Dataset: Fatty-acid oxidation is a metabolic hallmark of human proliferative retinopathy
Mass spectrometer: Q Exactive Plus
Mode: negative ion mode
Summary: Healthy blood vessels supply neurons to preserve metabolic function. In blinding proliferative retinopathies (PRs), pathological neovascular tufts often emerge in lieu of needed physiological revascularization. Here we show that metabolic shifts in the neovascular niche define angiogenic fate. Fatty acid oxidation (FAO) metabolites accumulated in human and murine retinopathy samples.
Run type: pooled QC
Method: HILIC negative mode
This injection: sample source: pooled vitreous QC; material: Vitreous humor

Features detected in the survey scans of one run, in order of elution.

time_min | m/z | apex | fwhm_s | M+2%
0.34 | 127.002 | 1.1e6 | 1 | -
0.34 | 105.990 | 6.3e5 | 1 | -
0.34 | 146.909 | 1.8e5 | 2 | -
0.35 | 112.986 | 2.8e5 | 11 | -
0.35 | 116.935 | 2.4e5 | 2 | -
0.35 | 148.989 | 3.3e5 | 7 | -
0.35 | 134.973 | 1.9e5 | 9 | -
0.36 | 127.001 | 9.5e5 | 1 | -
0.36 | 277.145 | 3.1e5 | 4 | -
0.36 | 130.088 | 2.8e5 | 2 | -
0.36 | 89.024 | 2.0e6 | 2 | -
0.36 | 109.996 | 5.7e5 | 38 | -
0.36 | 215.033 | 4.4e5 | 15 | -
0.36 | 261.057 | 3.6e5 | 29 | -
0.36 | 115.921 | 3.5e5 | 30 | -
0.36 | 274.060 | 3.5e5 | 40 | -
0.36 | 233.047 | 3.3e5 | 42 | -
0.36 | 96.009 | 3.2e5 | 10 | -
0.36 | 158.912 | 2.6e5 | 6 | -
0.36 | 75.009 | 2.2e5 | 14 | -
0.36 | 77.970 | 2.1e5 | 12 | -
0.36 | 221.085 | 1.9e5 | 43 | -
0.37 | 247.041 | 1.0e6 | 40 | -
0.37 | 130.944 | 8.4e5 | 7 | -
0.37 | 110.993 | 3.5e5 | 5 | -
0.37 | 191.000 | 2.1e5 | 8 | -
0.37 | 132.996 | 1.7e5 | 15 | -
0.38 | 214.079 | 3.6e5 | 58 | -
0.38 | 194.940 | 2.3e5 | 34 | -
0.38 | 124.012 | 1.7e5 | 5 | -
0.38 | 89.024 | 2.0e6 | 1 | -
0.38 | 142.020 | 6.3e5 | 32 | -
0.38 | 208.935 | 2.0e5 | 35 | -
0.39 | 176.984 | 7.5e5 | 73 | -
0.39 | 209.074 | 2.5e5 | 62 | -
0.39 | 116.929 | 2.5e5 | 12 | -
0.39 | 397.136 | 2.4e5 | 43 | -
0.39 | 309.083 | 1.6e5 | 10 | -
0.39 | 157.016 | 2.7e5 | 8 | -
0.39 | 217.030 | 1.6e5 | 6 | -
0.40 | 156.944 | 2.8e5 | 11 | -
0.40 | 212.062 | 3.7e5 | 5 | -
0.40 | 95.980 | 2.9e5 | 7 | -
0.40 | 215.005 | 2.7e5 | 48 | -
0.41 | 249.038 | 3.6e5 | 40 | -
0.41 | 141.001 | 2.4e5 | 5 | -
0.41 | 158.008 | 1.8e5 | 12 | -
0.41 | 89.024 | 2.0e6 | 2 | -
0.41 | 247.062 | 3.1e5 | 42 | -
0.42 | 100.934 | 1.7e6 | 2 | -
0.42 | 175.035 | 4.3e5 | 7 | -
0.43 | 127.001 | 1.0e6 | 5 | -
0.43 | 225.080 | 3.0e5 | 61 | -
0.43 | 182.979 | 2.8e5 | 46 | -
0.43 | 162.968 | 2.2e5 | 18 | -
0.43 | 100.934 | 1.9e6 | 2 | -
0.43 | 177.040 | 1.8e6 | 6 | -
0.43 | 345.014 | 3.9e5 | 39 | -
0.43 | 163.113 | 2.5e5 | 45 | -
0.43 | 141.001 | 2.1e5 | 3 | -
0.44 | 212.065 | 8.8e5 | 93 | -
0.44 | 267.036 | 1.1e6 | 59 | -
0.44 | 253.075 | 2.4e5 | 59 | -
0.45 | 117.001 | 1.6e5 | 9 | -
0.45 | 157.124 | 6.6e5 | 99 | -
0.45 | 175.036 | 3.6e5 | 8 | -
0.47 | 175.051 | 3.8e5 | 28 | -
0.48 | 89.024 | 1.9e6 | 2 | -
0.49 | 130.944 | 7.4e5 | 2 | -
0.49 | 198.966 | 2.5e5 | 29 | -
0.49 | 169.963 | 2.8e5 | 50 | -
0.50 | 157.016 | 2.0e5 | 9 | -
0.51 | 100.934 | 1.9e6 | 3 | -
0.51 | 130.944 | 7.6e5 | 4 | -
0.53 | 196.995 | 3.8e5 | 58 | -
0.54 | 100.934 | 1.9e6 | 2 | -
0.54 | 89.024 | 1.8e6 | 5 | -
0.54 | 175.036 | 3.4e5 | 8 | -
0.54 | 212.092 | 2.0e5 | 19 | -
0.54 | 212.062 | 2.9e5 | 6 | -
0.55 | 130.088 | 2.8e5 | 27 | -
0.55 | 112.986 | 2.2e5 | 2 | -
0.55 | 175.036 | 3.7e5 | 5 | -
0.57 | 100.934 | 1.9e6 | 2 | -
0.57 | 141.001 | 2.2e5 | 10 | -
0.57 | 127.001 | 1.0e6 | 2 | -
0.57 | 156.944 | 2.2e5 | 3 | -
0.58 | 170.960 | 1.9e5 | 18 | -
0.59 | 75.009 | 1.6e5 | 18 | -
0.61 | 100.934 | 1.9e6 | 3 | -
0.62 | 212.062 | 3.2e5 | 5 | -
0.63 | 127.001 | 1.0e6 | 2 | -
0.63 | 232.925 | 8.8e5 | 40 | -
0.63 | 90.986 | 1.9e6 | 7 | -
0.64 | 175.036 | 3.7e5 | 6 | -
0.64 | 175.054 | 1.7e5 | 18 | -
0.65 | 89.024 | 1.8e6 | 1 | -
0.65 | 127.001 | 1.0e6 | 3 | -
0.65 | 130.944 | 6.8e5 | 1 | -
0.66 | 141.001 | 2.2e5 | 2 | -
